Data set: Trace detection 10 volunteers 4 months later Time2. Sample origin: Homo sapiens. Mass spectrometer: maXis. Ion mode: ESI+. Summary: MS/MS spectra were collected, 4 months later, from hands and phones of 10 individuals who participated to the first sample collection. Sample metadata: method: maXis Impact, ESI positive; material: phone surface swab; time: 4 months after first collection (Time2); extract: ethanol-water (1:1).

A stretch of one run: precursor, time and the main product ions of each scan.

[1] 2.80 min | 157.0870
83.087 28
87.081 17
111.082 100
113.027 16
113.960 17
131.002 17
134.017 21
147.060 19
148.047 18
157.085 28

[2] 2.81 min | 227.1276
83.052 6
99.081 6
143.959 10
167.071 6
176.804 6
181.956 6
182.076 6
206.076 7
209.158 8
227.126 100

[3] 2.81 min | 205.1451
95.086 63
97.065 54
98.067 23
109.028 13
109.065 15
123.081 13
141.092 100
184.073 16
187.134 73
205.145 30

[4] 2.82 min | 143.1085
97.101 40
98.107 15
101.060 13
101.094 14
107.086 11
109.026 17
120.030 13
125.096 100
126.100 12
143.109 92

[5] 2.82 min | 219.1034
124.042 15
137.055 14
157.064 23
159.084 18
175.082 17
189.092 42
201.085 24
201.113 44
204.047 17
219.103 100

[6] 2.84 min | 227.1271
105.036 22
125.095 20
133.102 22
141.041 22
174.073 23
191.149 20
209.154 77
215.066 24
216.088 23
227.126 100

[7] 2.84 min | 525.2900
181.050 81
186.068 32
199.059 47
219.103 99
220.107 68
281.134 54
323.145 33
343.104 36
523.279 30
525.286 100

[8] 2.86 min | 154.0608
95.083 10
96.058 10
106.991 11
109.102 10
121.042 9
127.033 26
132.065 11
136.056 10
141.050 10
154.060 100

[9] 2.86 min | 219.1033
111.045 21
141.093 17
162.042 17
189.095 20
190.083 18
200.123 17
201.098 17
209.096 22
214.969 18
219.104 100

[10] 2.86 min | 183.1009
117.983 33
127.983 37
143.958 31
159.051 46
159.965 47
160.071 39
161.948 36
165.124 33
173.032 31
183.098 100

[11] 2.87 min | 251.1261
84.036 27
95.087 20
113.061 21
117.089 23
167.072 35
189.017 27
209.124 28
217.093 24
230.072 22
251.128 100

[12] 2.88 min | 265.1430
138.985 8
157.062 13
171.082 8
171.127 9
208.081 8
223.137 8
235.056 9
245.086 11
249.107 15
265.143 100

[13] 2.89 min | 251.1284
145.047 17
150.041 18
159.114 21
179.079 16
187.033 23
205.078 24
230.106 16
241.121 17
243.103 17
251.126 100

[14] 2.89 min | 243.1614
125.096 100
143.115 49
167.110 49
189.098 48
189.135 46
207.100 66
208.112 49
232.115 58
236.105 53
243.163 48

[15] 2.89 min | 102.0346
79.018 100
79.074 6
82.022 39
83.018 28
84.964 29
88.023 96
97.030 36
100.036 33

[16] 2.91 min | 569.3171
205.054 13
247.088 10
267.153 15
295.146 10
299.157 14
307.150 24
309.144 11
323.139 12
400.047 9
569.313 100

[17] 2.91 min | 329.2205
155.107 23
175.119 25
181.052 15
227.103 11
237.086 15
287.128 14
291.203 12
293.212 13
312.186 12
329.217 100

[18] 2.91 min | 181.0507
121.100 9
123.051 9
125.059 13
141.954 9
150.062 11
153.052 20
159.966 16
165.089 10
171.060 10
181.050 100

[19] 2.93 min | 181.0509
97.071 7
125.099 9
144.956 8
145.083 12
145.107 8
152.991 8
153.058 14
158.054 8
165.091 10
181.049 100

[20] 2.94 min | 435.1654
167.071 100
181.049 73
183.060 38
209.116 39
233.080 52
351.113 38
404.162 46
407.112 40
417.155 93
418.163 60

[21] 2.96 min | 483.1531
140.046 9
181.050 100
182.051 19
199.060 20
231.069 18
267.157 12
325.090 17
343.103 16
466.246 8
481.264 7

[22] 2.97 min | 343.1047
95.047 8
97.029 12
127.039 7
140.048 12
163.074 7
181.050 100
182.054 14
297.118 7
325.096 20
343.102 15

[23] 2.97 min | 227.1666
109.103 37
125.097 19
127.111 100
135.081 18
149.130 29
151.109 16
191.143 33
209.154 83
210.154 17
227.166 76

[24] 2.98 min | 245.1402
97.102 23
99.080 12
124.084 12
125.097 23
153.129 12
171.105 20
189.109 27
217.055 12
227.130 13
245.137 100

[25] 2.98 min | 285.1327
117.055 10
167.110 11
181.055 11
197.096 11
215.071 10
240.231 10
255.053 11
259.208 10
267.160 11
285.131 100

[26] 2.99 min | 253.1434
105.068 10
126.105 8
172.998 8
189.030 8
196.131 8
232.105 8
234.114 8
234.175 8
242.101 9
253.141 100

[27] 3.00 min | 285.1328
99.047 11
135.085 12
151.074 14
179.116 13
183.137 12
216.059 12
240.126 11
266.208 13
266.994 13
285.132 100

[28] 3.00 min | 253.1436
95.050 10
115.076 7
181.050 8
186.081 9
201.118 9
213.155 9
219.145 7
228.027 7
250.128 8
253.143 100

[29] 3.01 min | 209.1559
96.052 53
99.045 100
99.111 50
123.047 80
149.060 55
149.080 53
160.087 80
164.116 48
175.104 55
209.159 96

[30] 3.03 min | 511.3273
111.093 8
181.051 66
239.094 8
267.158 100
268.157 25
283.089 11
325.085 11
338.131 8
343.100 16
509.292 15

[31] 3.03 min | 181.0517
84.958 13
139.961 14
150.063 14
153.054 28
157.991 17
158.998 15
164.049 16
164.116 14
171.061 17
181.051 100

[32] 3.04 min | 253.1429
109.105 8
110.971 8
187.019 8
195.104 8
207.099 7
230.955 14
232.087 9
235.130 12
243.121 8
253.141 100

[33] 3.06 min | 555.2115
155.068 19
181.048 100
213.116 18
285.134 15
291.120 31
293.138 20
323.149 26
343.101 26
553.197 18
553.298 22

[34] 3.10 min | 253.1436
108.109 6
114.098 6
157.087 7
171.103 6
199.088 7
207.103 7
218.124 6
223.069 6
227.097 7
253.142 100

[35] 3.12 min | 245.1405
97.100 29
101.038 10
109.032 9
109.101 10
118.043 10
125.098 23
171.101 12
222.119 11
227.127 18
245.138 100

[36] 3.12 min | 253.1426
97.100 8
124.047 8
153.087 9
167.141 9
177.128 8
180.077 11
214.066 9
233.758 11
247.113 10
253.143 100

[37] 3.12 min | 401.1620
167.070 48
187.071 30
205.086 36
263.103 30
319.100 36
323.126 34
331.112 30
369.132 29
383.147 100
401.164 43

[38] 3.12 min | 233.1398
123.082 59
151.075 81
151.111 19
152.081 26
169.085 18
173.056 22
187.094 26
197.119 100
198.120 24
215.129 54

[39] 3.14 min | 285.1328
121.102 17
129.057 17
175.178 16
181.056 17
193.085 17
211.124 18
212.109 16
223.093 16
263.762 16
285.129 100

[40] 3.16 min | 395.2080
89.061 8
133.087 7
167.068 7
267.150 5
277.136 7
292.084 4
376.084 5
377.193 5
393.187 7
395.203 100

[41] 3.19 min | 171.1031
83.086 14
97.101 88
107.087 19
108.089 8
124.086 8
125.097 100
126.100 12
143.111 10
153.090 8
171.103 35

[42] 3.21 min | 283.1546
85.098 36
93.068 34
95.052 37
99.044 53
112.081 37
183.102 52
193.011 35
213.115 35
261.039 100
281.174 34

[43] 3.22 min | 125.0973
81.067 12
83.097 3
97.098 9
101.118 3
106.985 10
125.098 100

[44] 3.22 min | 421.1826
173.056 45
205.085 54
217.092 34
223.093 34
233.077 91
235.095 43
251.087 46
315.081 37
383.165 67
401.172 100

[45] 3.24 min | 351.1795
95.067 8
179.106 9
183.096 9
268.090 10
288.192 8
334.168 9
335.213 13
349.152 17
349.207 13
351.176 100

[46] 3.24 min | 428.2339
80.054 20
89.061 16
133.084 41
177.111 19
239.128 17
243.030 17
252.128 18
299.070 20
393.088 19
428.230 100

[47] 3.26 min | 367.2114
171.103 14
179.005 12
181.109 14
186.084 15
283.079 14
301.066 14
329.337 12
349.200 32
365.194 41
367.211 100

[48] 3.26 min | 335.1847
135.118 16
155.058 14
168.070 14
183.140 16
209.118 24
218.094 17
245.164 21
258.091 15
291.088 16
335.184 100

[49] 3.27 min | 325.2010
95.087 13
99.047 14
100.076 13
177.164 14
279.091 15
289.176 21
291.173 16
301.084 14
323.187 24
325.199 100

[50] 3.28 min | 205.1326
101.942 10
113.093 11
145.955 10
149.063 12
158.124 8
184.059 10
189.112 9
192.077 8
198.981 10
205.129 100

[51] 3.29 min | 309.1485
171.104 40
223.081 38
231.154 40
266.143 43
267.113 38
283.001 47
291.132 100
293.151 49
293.203 40
307.155 82

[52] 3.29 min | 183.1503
119.016 15
132.068 19
133.041 14
142.047 15
151.050 15
156.137 73
160.057 19
160.074 14
161.963 14
183.150 100

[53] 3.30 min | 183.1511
121.037 19
127.969 18
128.048 20
136.954 13
151.050 15
156.138 100
159.963 14
161.970 15
176.064 19
183.149 98

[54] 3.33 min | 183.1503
100.048 9
125.971 9
129.041 8
139.063 8
140.045 12
156.140 86
160.059 10
172.021 8
176.080 12
183.150 100

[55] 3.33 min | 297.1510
133.065 100
169.125 50
191.102 51
220.106 49
223.075 58
237.088 72
257.080 56
261.129 45
279.134 65
297.148 46

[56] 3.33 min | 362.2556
131.050 65
133.066 81
135.115 92
137.058 69
163.079 69
243.160 63
251.204 91
295.138 62
326.234 100
327.149 93

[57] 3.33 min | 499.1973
89.059 15
130.160 15
149.099 21
227.063 15
289.138 24
292.124 15
293.139 20
455.280 16
497.263 27
499.193 100

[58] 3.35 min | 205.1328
143.081 9
172.081 8
174.047 8
178.121 11
181.016 8
184.073 9
186.951 9
196.134 8
202.067 8
205.131 100

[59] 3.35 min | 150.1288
91.051 3
104.012 3
105.033 10
106.038 4
109.067 3
130.977 3
135.106 2
145.076 3
148.112 2
150.128 100

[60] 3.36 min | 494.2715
102.066 14
133.090 16
151.037 32
177.113 16
178.122 16
185.082 18
199.126 14
243.154 14
483.269 16
494.268 100

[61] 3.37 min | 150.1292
86.877 3
88.014 3
105.034 4
105.911 3
106.033 3
110.973 2
128.017 3
132.006 4
140.069 4
150.128 100

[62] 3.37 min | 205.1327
105.036 14
108.033 15
123.115 14
147.125 14
164.077 15
164.999 14
174.094 19
193.100 14
194.085 13
205.131 100

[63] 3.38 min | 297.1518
133.065 44
157.082 24
211.078 30
223.078 32
225.096 30
237.094 31
257.248 26
277.101 24
279.136 70
297.149 100

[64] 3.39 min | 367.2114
149.053 10
207.106 10
251.125 64
252.124 11
293.133 15
309.161 10
311.034 11
339.102 9
365.190 21
367.209 100

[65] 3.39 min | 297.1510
107.053 43
211.075 54
223.176 31
237.088 38
257.114 30
267.121 29
273.097 29
279.049 28
279.137 100
297.150 62

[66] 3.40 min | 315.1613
133.064 64
145.107 31
149.061 80
185.084 35
267.170 32
279.142 100
295.190 31
296.210 34
297.148 44
313.167 43

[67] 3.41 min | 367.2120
160.115 7
249.151 7
251.126 19
252.126 7
291.147 9
307.191 9
309.165 12
365.147 8
365.198 21
367.208 100

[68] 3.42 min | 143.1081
83.083 32
97.102 84
107.050 17
122.029 19
125.097 98
126.096 25
143.106 100

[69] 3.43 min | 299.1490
109.065 15
109.099 13
163.044 13
181.122 15
223.139 23
243.202 13
258.249 17
268.068 14
297.180 14
299.145 100

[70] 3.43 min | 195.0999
95.093 24
101.852 20
113.063 20
149.014 20
155.073 24
159.049 26
169.983 21
172.977 36
175.159 21
195.097 100

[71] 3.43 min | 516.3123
125.077 55
133.086 86
155.096 65
177.113 100
185.124 47
265.170 50
305.140 55
306.146 53
307.154 50
397.241 64

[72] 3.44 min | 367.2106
186.120 12
234.123 11
251.123 29
310.169 9
322.682 11
349.166 11
349.204 11
365.140 17
365.190 32
367.210 100

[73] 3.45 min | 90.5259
79.016 100
88.020 54
88.521 55

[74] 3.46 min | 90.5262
78.500 29
79.018 68
79.074 9
87.507 33
88.024 100
90.530 32

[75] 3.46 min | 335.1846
107.052 11
134.065 11
161.101 10
167.071 21
192.088 11
212.073 11
298.172 10
333.131 10
333.166 10
335.183 100

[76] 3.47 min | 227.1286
167.104 44
176.074 46
181.120 92
184.070 42
184.967 40
186.976 48
208.084 51
209.118 73
209.158 68
227.127 100

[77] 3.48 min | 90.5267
79.019 42
88.020 100
88.273 15

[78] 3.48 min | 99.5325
88.024 92
97.026 100

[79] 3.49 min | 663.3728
101.060 22
133.084 28
324.186 22
335.190 21
346.208 16
650.962 16
660.846 26
660.881 23
661.391 18
663.367 100

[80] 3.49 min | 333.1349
97.098 22
137.064 68
138.066 28
167.069 100
168.075 44
190.069 21
212.093 22
225.217 22
257.107 22
271.179 29

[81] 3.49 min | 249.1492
95.085 17
153.094 14
180.047 18
186.119 13
203.149 13
219.065 17
226.057 16
227.078 16
230.096 15
249.146 100

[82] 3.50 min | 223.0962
85.101 66
131.978 62
140.045 84
149.131 59
152.062 100
159.971 63
161.065 57
176.979 70
183.045 73
183.088 68

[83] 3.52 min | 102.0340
79.019 44
82.020 3
84.958 11
88.023 100
88.064 9
89.025 11
91.026 15
92.074 9
97.029 33
100.033 14

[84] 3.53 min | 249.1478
91.055 26
147.116 27
171.067 28
188.082 27
204.084 26
206.897 33
215.787 30
221.120 28
227.109 27
249.146 100

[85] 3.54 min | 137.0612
94.044 18
122.044 16
137.060 100

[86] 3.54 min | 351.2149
145.071 10
155.103 9
163.082 9
235.126 11
243.134 10
293.176 13
333.204 12
349.152 11
349.196 18
351.214 100

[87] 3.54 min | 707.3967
133.086 16
181.049 100
182.052 17
199.060 17
343.103 33
344.124 9
349.207 9
391.204 11
405.177 10
707.387 71

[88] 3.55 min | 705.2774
89.060 22
133.087 9
177.113 12
181.049 100
182.053 18
199.060 12
219.108 11
325.083 12
343.103 19
407.240 10

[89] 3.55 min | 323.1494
109.099 12
135.123 7
143.103 7
179.098 7
241.107 7
243.093 8
271.183 8
283.277 7
290.155 7
323.147 100

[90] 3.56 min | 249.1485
149.099 12
163.991 11
177.093 17
183.080 11
198.048 12
199.077 11
211.265 11
229.092 11
232.060 12
249.145 100

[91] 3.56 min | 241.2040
93.068 45
115.078 45
123.117 96
181.160 43
182.040 43
183.102 45
194.057 50
194.091 43
220.086 45
241.202 100

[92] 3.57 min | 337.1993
174.068 13
177.050 9
210.081 9
249.103 9
274.147 9
291.149 10
302.183 9
307.691 10
335.184 27
337.197 100

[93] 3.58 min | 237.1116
93.072 19
151.055 24
152.954 17
161.071 19
192.135 17
206.094 18
212.967 17
219.107 19
230.157 19
237.108 100

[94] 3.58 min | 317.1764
107.051 100
107.068 30
161.095 28
187.110 39
200.991 28
224.087 31
251.130 28
281.153 31
282.083 31
289.227 32

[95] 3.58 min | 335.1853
122.036 18
179.061 22
225.107 17
228.088 21
259.138 18
265.157 20
293.120 17
297.071 19
316.169 18
335.183 100

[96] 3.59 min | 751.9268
133.087 17
371.114 14
389.141 15
391.181 17
449.237 16
495.306 14
644.096 14
748.937 17
749.435 16
751.918 100

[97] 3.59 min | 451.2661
220.101 16
231.109 15
235.789 31
237.110 32
249.145 17
415.240 18
431.238 20
435.271 18
449.248 25
451.265 100

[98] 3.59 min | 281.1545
107.049 100
125.100 67
131.002 64
133.067 62
137.092 65
159.115 97
211.876 79
235.142 61
238.117 62
263.139 62

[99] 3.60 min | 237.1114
123.124 7
127.151 5
163.075 6
171.049 6
186.079 6
193.083 6
195.102 10
218.089 6
229.081 6
237.109 100

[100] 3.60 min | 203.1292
97.063 37
97.102 43
139.112 74
149.102 35
184.059 26
185.120 88
186.120 44
189.006 26
193.014 28
203.131 100

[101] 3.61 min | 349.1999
99.040 12
135.086 12
152.168 12
183.105 12
219.063 12
251.120 16
288.020 12
329.207 12
347.257 15
349.197 100

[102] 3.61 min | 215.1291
99.046 59
117.098 62
127.113 51
129.030 54
151.077 57
155.111 100
156.112 51
170.090 60
171.142 61
197.119 92

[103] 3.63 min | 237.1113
89.061 40
109.890 38
125.102 37
185.049 63
195.100 96
196.101 40
213.929 40
214.123 50
219.119 53
237.110 100

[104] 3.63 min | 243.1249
99.048 49
125.095 42
133.101 100
151.111 60
152.042 39
168.058 39
179.108 92
189.097 57
225.115 71
225.151 37

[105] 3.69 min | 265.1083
173.061 40
185.095 20
187.071 29
190.063 59
203.070 30
205.086 100
206.093 30
223.100 24
235.097 31
247.098 24

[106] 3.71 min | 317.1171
97.026 77
98.976 77
107.046 75
145.107 82
149.062 100
189.126 77
218.862 78
224.066 76
242.061 77
308.673 90

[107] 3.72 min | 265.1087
137.061 47
173.060 72
190.075 52
191.058 43
205.085 100
217.083 72
231.136 43
235.097 65
247.136 57
265.108 62

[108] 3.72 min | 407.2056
184.102 15
231.115 15
251.123 58
261.109 15
265.143 28
319.163 15
389.196 22
389.227 20
405.192 25
407.205 100

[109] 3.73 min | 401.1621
97.104 41
146.094 48
177.040 40
225.080 60
249.119 45
332.207 40
373.141 45
381.257 44
401.162 100
401.167 77

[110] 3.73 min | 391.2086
93.074 23
191.025 23
209.119 25
225.160 24
227.130 31
245.136 59
284.132 25
373.188 29
389.141 22
391.207 100

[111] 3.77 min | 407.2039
133.092 18
167.068 17
203.073 16
249.104 20
315.123 17
365.234 21
404.799 18
405.185 28
405.224 44
407.205 100

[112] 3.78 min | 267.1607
119.088 64
165.089 100
169.027 62
177.101 73
196.095 75
217.091 65
226.063 85
235.093 71
239.120 84
257.149 75

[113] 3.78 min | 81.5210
79.015 100

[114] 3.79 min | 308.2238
179.129 12
193.052 9
250.078 9
266.104 9
267.151 9
271.144 8
276.055 8
290.208 18
291.212 12
308.223 100

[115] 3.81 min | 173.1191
101.062 8
104.012 8
109.100 14
136.973 9
150.013 13
151.074 8
155.108 100
156.110 15
157.115 8
173.118 14

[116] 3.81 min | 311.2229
93.079 69
161.092 81
193.162 100
211.169 69
244.087 65
249.154 66
275.200 85
278.106 67
309.217 86
311.226 95

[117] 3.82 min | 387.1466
161.103 59
195.118 59
217.093 77
263.074 87
290.073 59
337.099 80
357.137 85
358.144 76
385.226 100
387.145 69

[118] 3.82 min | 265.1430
123.084 27
144.944 24
167.056 27
203.079 25
204.084 24
207.100 27
235.096 36
249.113 27
261.086 29
265.143 100
